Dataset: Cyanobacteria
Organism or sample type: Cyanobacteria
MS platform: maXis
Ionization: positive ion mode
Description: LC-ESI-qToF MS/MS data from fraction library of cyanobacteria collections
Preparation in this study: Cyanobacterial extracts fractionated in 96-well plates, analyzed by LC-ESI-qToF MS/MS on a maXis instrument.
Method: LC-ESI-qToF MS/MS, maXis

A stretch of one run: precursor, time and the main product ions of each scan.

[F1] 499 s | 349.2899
148.117|208
158.955|248
162.985|218
177.811|218
178.826|203
180.111|213
215.120|284
225.052|213
230.108|294
261.142|223
279.201|198
280.199|233
281.898|228
291.166|253
297.180|223
308.167|203
309.164|264
319.694|304
329.244|218
332.122|274
346.240|294
347.254|999

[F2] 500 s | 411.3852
93.033|551
109.101|500
158.105|520
171.121|540
175.108|551
185.130|510
217.112|581
225.163|530
271.204|999
297.249|540
299.189|551
339.320|520
347.152|520
349.701|704
353.313|520
373.792|571
384.363|500
393.352|969
394.356|653
395.370|785
401.699|500
409.267|571

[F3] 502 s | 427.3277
125.019|432
133.089|246
161.990|232
220.936|418
226.951|376
229.072|274
230.169|242
239.233|270
275.263|265
288.925|256
301.190|581
304.186|237
323.177|232
344.192|232
350.308|293
371.212|251
379.148|283
379.435|265
393.232|288
424.766|520
425.204|999
425.283|804

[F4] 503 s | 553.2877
135.004|343
168.085|373
207.106|455
226.951|589
232.141|343
249.152|455
273.168|336
285.279|365
288.925|328
352.894|611
417.826|321
418.896|351
462.811|328
477.412|477
483.377|365
494.286|358
518.831|365
528.986|351
532.351|328
537.396|388
551.301|872
551.354|999

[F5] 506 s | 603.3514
135.043|775
153.058|278
166.085|981
167.084|242
198.109|246
248.088|584
249.090|287
279.133|388
301.110|429
307.223|379
313.273|260
322.250|255
356.287|269
400.281|356
432.306|301
433.303|292
482.382|251
567.332|447
586.099|379
588.467|328
601.334|999
601.398|492

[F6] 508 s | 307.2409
107.084|86
117.110|116
151.156|98
159.115|98
167.096|98
175.151|82
191.100|94
191.144|88
200.115|90
220.930|84
236.991|92
239.923|96
245.223|86
249.167|82
260.149|98
270.156|124
273.085|108
282.068|94
289.189|104
289.683|86
305.079|84
305.156|999

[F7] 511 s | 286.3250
68.893|451
107.086|443
113.057|411
120.096|371
122.109|427
123.079|507
123.115|725
135.114|765
169.122|395
173.160|435
178.127|467
189.162|999
201.130|443
207.173|975
215.988|483
220.093|379
220.935|580
228.962|419
233.067|403
246.050|371
253.219|612
284.289|668

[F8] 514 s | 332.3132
61.044|123
105.068|280
106.069|145
122.095|999
132.979|134
144.140|115
145.055|165
214.907|129
220.058|157
240.241|143
261.879|143
263.140|134
274.911|137
275.713|118
281.098|126
281.163|137
285.872|123
285.915|126
287.179|126
293.224|157
296.152|154
314.082|132

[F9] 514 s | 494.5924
133.066|716
158.962|999
189.165|596
226.948|552
241.059|581
242.275|686
261.110|626
269.071|805
270.317|686
288.916|731
325.144|790
339.276|537
387.177|596
430.905|775
433.259|701
437.245|596
458.335|537
463.784|656
480.786|596
491.316|626
492.232|447

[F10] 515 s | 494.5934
121.110|713
158.962|494
184.061|527
208.863|483
220.929|999
238.150|593
279.147|604
288.926|516
302.162|483
326.048|560
330.216|483
419.241|604
424.212|505
424.466|582
432.305|571
433.320|516
445.208|494
458.283|494
462.245|725
476.418|593
477.702|494
480.759|516

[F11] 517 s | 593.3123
145.062|367
221.161|316
261.139|379
280.269|344
310.196|333
349.198|321
412.246|321
415.242|293
419.944|356
431.380|407
432.389|327
457.368|373
460.216|413
461.227|310
480.323|310
498.312|362
505.214|413
533.257|999
534.253|333
551.284|344
591.271|517
591.404|465

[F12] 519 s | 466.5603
162.102|460
174.104|420
200.048|540
220.945|500
223.092|380
239.156|380
242.288|999
257.134|370
260.072|510
282.911|430
315.809|400
318.851|430
324.319|440
338.295|400
351.822|390
362.883|450
364.181|550
422.366|420
460.818|600
463.326|570
464.479|390
464.522|550

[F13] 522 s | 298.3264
90.973|156
109.101|167
121.128|191
125.132|198
135.115|312
141.048|222
142.048|184
171.131|160
177.162|180
179.140|163
211.139|163
212.115|149
215.926|194
228.228|999
229.230|257
230.141|149
235.153|170
257.243|271
263.107|153
275.901|177
283.172|170
296.290|153

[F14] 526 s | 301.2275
96.090|407
126.971|424
145.098|310
147.131|380
159.117|398
159.137|371
179.143|460
193.152|327
222.218|362
233.252|310
240.239|822
253.211|230
257.245|398
258.250|999
259.251|680
270.703|442
299.115|380
299.307|318

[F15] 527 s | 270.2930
145.100|964
151.111|999
176.066|660
177.158|642
195.101|910
248.159|892
268.128|660
268.193|696
268.268|892

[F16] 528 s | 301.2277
95.084|73
104.076|78
111.112|78
119.004|76
125.133|71
133.906|103
135.111|85
155.863|73
159.140|76
175.169|83
179.844|73
190.031|68
206.203|86
231.127|71
239.236|220
240.239|569
256.056|73
257.246|318
258.249|999
259.158|91
259.251|325
276.261|301

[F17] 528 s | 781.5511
159.115|263
211.206|238
243.084|215
251.124|229
285.237|210
301.210|187
313.270|221
314.277|238
335.220|590
365.230|190
469.277|999
470.280|361
518.254|238
550.287|322
553.300|182
554.302|280
604.464|207
619.456|445
669.426|215
670.467|210
777.455|277
778.477|263

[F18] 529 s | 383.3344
55.899|234
113.057|254
116.057|254
135.095|239
143.081|204
199.162|199
221.190|224
295.192|999
296.195|298
305.142|313
313.206|502
327.106|408
337.230|269
341.207|259
342.344|219
343.248|204
352.315|204
361.315|293
366.345|487
380.320|383
381.184|259
381.302|512

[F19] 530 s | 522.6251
73.005|660
114.137|745
139.871|711
142.939|796
149.132|796
187.101|694
191.067|762
195.038|999
214.070|711
251.112|762
270.317|762
272.175|965
291.995|694
307.217|745
365.032|864
372.980|660
376.231|677
397.208|830
481.262|694
508.543|728
519.335|813
519.576|677

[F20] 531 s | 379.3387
125.099|106
140.907|123
172.835|136
179.066|110
181.087|100
253.146|104
257.191|121
282.225|138
289.108|104
294.920|136
295.193|999
296.195|100
301.133|102
301.208|806
302.212|174
302.290|104
313.205|615
332.210|129
361.303|163
377.118|140
377.227|206
377.270|166

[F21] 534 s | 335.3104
129.985|584
135.115|636
138.137|661
140.142|506
151.109|700
153.100|545
170.923|649
250.081|623
267.080|649
278.171|584
289.222|584
289.690|519
297.060|726
297.757|571
300.200|636
311.069|661
313.204|999
319.156|532
331.295|713
333.117|545
333.269|597
333.333|558

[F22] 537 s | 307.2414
107.963|54
159.113|59
159.960|53
169.923|59
179.116|57
188.115|58
191.048|62
211.102|53
233.092|53
263.014|57
263.098|61
264.158|59
267.133|55
272.294|51
273.178|67
279.091|57
280.106|75
285.169|61
287.695|55
305.157|999
305.211|81
305.248|90

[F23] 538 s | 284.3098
54.960|422
97.127|541
109.104|642
111.117|440
114.097|522
116.107|468
120.092|504
130.124|394
149.134|449
152.109|422
158.000|394
158.154|431
189.165|999
207.174|761
217.124|412
231.957|431
233.901|495
253.227|412
261.161|458
264.051|440
282.149|394
282.222|412

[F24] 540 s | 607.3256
137.010|612
139.110|494
143.081|419
192.064|494
196.210|419
275.191|558
307.217|462
313.271|515
313.299|526
321.204|462
333.945|440
397.307|569
425.058|473
435.219|419
447.213|548
462.229|440
533.254|913
534.245|773
535.271|891
536.267|999
550.256|473
593.325|462

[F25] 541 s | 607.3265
226.950|359
263.128|421
301.170|375
411.225|367
417.277|375
461.212|429
518.263|367
521.792|375
533.252|999
534.247|679
535.264|398
550.242|484
551.251|531
563.319|406
575.213|398
577.884|382
589.481|828
590.519|414
604.419|562
605.329|429
605.364|437
605.615|429

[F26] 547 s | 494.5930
226.948|713
229.095|326
237.141|387
242.281|367
243.292|346
258.213|387
288.920|999
352.109|319
356.898|387
362.932|605
362.958|319
374.946|340
381.295|340
381.348|340
423.338|727
424.347|632
438.789|367
455.115|421
490.474|387
491.815|415
492.328|768
492.564|387

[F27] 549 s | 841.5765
135.074|480
175.114|358
181.122|346
226.948|724
269.035|365
333.211|346
362.922|641
374.233|999
430.911|448
472.361|384
497.306|679
533.375|391
560.896|346
679.429|641
681.412|813
695.436|570
696.424|423
807.542|378
837.586|346
838.552|397
839.487|378
839.530|436

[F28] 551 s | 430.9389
133.082|244
158.962|469
226.949|755
227.948|384
259.199|262
263.123|335
275.105|244
293.162|280
311.309|262
345.144|262
352.317|999
352.430|262
354.233|256
374.296|299
390.001|250
396.743|244
398.068|305
413.375|286
428.226|335
429.183|256
429.289|445
429.318|250

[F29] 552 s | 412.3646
106.087|71
116.063|46
130.083|77
135.120|82
142.084|76
148.094|103
165.036|44
170.088|50
171.115|39
198.143|46
300.148|39
338.306|209
339.307|65
352.320|999
353.322|256
354.320|97
370.328|120
371.294|41
380.314|280
381.316|113
382.316|70
393.259|41

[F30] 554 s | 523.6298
137.052|569
190.050|488
253.078|662
267.077|674
267.191|430
270.287|674
271.329|976
323.223|430
330.188|511
359.222|441
414.254|430
425.978|430
433.246|604
434.092|569
453.135|441
517.025|534
520.583|930
521.188|441
521.233|465
521.319|999
521.374|592
521.983|604
